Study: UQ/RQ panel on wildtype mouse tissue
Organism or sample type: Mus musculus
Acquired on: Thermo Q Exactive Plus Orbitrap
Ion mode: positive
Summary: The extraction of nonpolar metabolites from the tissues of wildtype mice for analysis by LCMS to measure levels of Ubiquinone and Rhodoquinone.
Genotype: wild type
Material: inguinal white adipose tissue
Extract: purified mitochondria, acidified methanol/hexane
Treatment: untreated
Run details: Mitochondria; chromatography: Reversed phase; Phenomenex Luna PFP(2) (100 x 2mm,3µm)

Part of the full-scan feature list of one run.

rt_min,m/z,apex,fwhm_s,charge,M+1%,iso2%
7.08,835.583,1.3e4,5,-,-,-
7.09,907.683,2.2e4,4,-,-,-
7.09,748.548,1.7e4,14,-,-,-
7.09,682.487,1.7e4,25,-,-,-
7.10,776.788,3.3e4,10,1,55,-
7.10,957.801,1.9e4,3,-,-,-
7.10,775.576,1.8e4,51,-,-,-
7.10,738.542,1.7e4,22,-,-,-
7.10,759.760,1.5e4,10,-,-,-
7.11,914.831,5.4e4,7,-,-,-
7.11,915.846,3.3e4,4,-,-,-
7.11,781.747,3.1e4,8,-,-,-
7.11,977.724,1.5e4,9,-,-,-
7.11,788.897,1.5e4,34,-,-,-
7.11,949.739,1.4e4,6,-,-,-
7.11,961.734,1.3e4,9,-,-,-
7.12,978.720,1.7e4,7,1,74,-
7.12,656.526,1.5e4,23,-,-,-
7.12,928.834,1.3e4,6,-,-,-
7.14,916.848,2.8e4,8,1,43,-
7.14,926.849,2.3e4,6,-,-,-
7.14,796.528,1.9e4,17,-,-,-
7.14,782.746,1.4e4,7,-,-,-
7.15,726.454,1.8e4,17,-,-,-
7.15,648.473,1.4e4,10,-,-,-
7.15,746.567,1.4e4,7,-,-,-
7.16,912.707,4.6e4,22,1,66,-
7.16,908.688,2.1e4,5,-,-,-
7.16,863.626,1.5e4,12,-,-,-
7.16,705.518,1.4e4,5,-,-,-
7.16,832.633,1.3e4,11,-,-,-
7.17,891.679,5.1e4,22,-,-,-
7.17,951.701,4.2e4,10,-,-,-
7.17,918.695,3.6e4,25,-,-,-
7.17,925.697,3.5e4,10,-,-,-
7.17,907.656,3.4e4,7,-,-,-
7.17,953.701,2.6e4,7,1,58,-
7.17,915.689,2.1e4,12,-,-,-
7.17,877.723,2.0e4,6,-,-,-
7.17,773.426,2.0e4,8,-,-,-
7.17,967.684,1.8e4,11,-,-,-
7.17,876.823,1.7e4,4,-,-,-
7.17,843.712,1.6e4,7,-,-,-
7.17,866.676,1.6e4,28,-,-,-
7.17,904.733,1.6e4,11,-,-,-
7.17,639.617,1.6e4,7,-,-,-
7.17,747.538,1.4e4,15,-,-,-
7.17,601.463,1.4e4,5,-,-,-
7.17,777.580,1.4e4,22,-,-,-
7.18,863.792,6.3e4,8,1,48,-
7.18,858.683,1.9e4,4,-,-,-
7.18,790.587,1.5e4,11,-,-,-
7.18,946.723,1.4e4,17,-,-,-
7.19,864.795,3.0e4,7,-,-,-
7.19,750.523,2.8e4,68,-,-,-
7.19,666.464,1.8e4,15,-,-,-
7.19,773.447,1.6e4,14,-,-,-
7.19,673.535,1.5e4,6,-,-,-
7.20,605.412,1.7e4,7,-,-,-
7.21,791.543,1.6e4,9,-,-,-
7.21,731.491,1.5e4,17,-,-,-
7.21,946.731,1.4e4,7,-,-,-
7.23,911.703,5.3e4,14,-,-,-
7.23,841.730,4.6e4,8,-,-,-
7.23,836.770,3.1e4,7,1,77,27
7.23,749.544,1.5e4,28,-,-,-
7.23,835.588,1.5e4,3,-,-,-
7.24,857.692,4.1e4,9,-,-,-
7.24,947.738,2.0e4,6,-,-,-
7.24,939.697,1.9e4,4,-,-,-
7.25,645.508,2.0e4,21,-,-,-
7.25,641.594,1.4e4,25,-,-,-
7.25,832.638,1.3e4,19,-,-,-
7.26,901.800,1.7e4,4,-,-,-
7.27,858.682,1.9e4,6,-,-,-
7.28,885.690,4.0e4,4,1,57,-
7.28,931.677,1.6e4,6,-,-,-
7.28,839.638,1.5e4,9,-,-,-
7.29,626.666,4.3e4,28,1,47,-
7.29,788.606,2.0e4,52,-,-,-
7.29,915.675,2.0e4,3,-,-,-
7.29,819.590,1.5e4,20,-,-,-
7.29,601.476,1.5e4,7,-,-,-
7.29,639.609,1.5e4,2,-,-,-
7.29,801.601,1.4e4,5,1,69,59
7.30,774.584,1.9e4,65,-,-,-
7.30,673.526,1.8e4,23,-,-,-
7.31,941.698,2.3e4,12,-,-,-
7.31,773.429,2.1e4,14,-,-,-
7.32,753.511,2.1e4,14,1,39,-
7.32,705.513,1.4e4,50,-,-,-
7.33,879.622,1.6e4,6,-,-,-
7.34,679.481,3.7e4,87,-,-,-
7.34,792.594,1.7e4,3,-,-,-
7.34,693.476,1.6e4,9,-,-,-
7.35,965.726,5.4e4,17,1,76,70
7.35,992.746,3.0e4,10,1,56,-
7.35,811.574,1.9e4,4,-,-,-
7.35,991.743,1.8e4,9,-,-,-
7.35,721.497,1.6e4,12,-,-,-
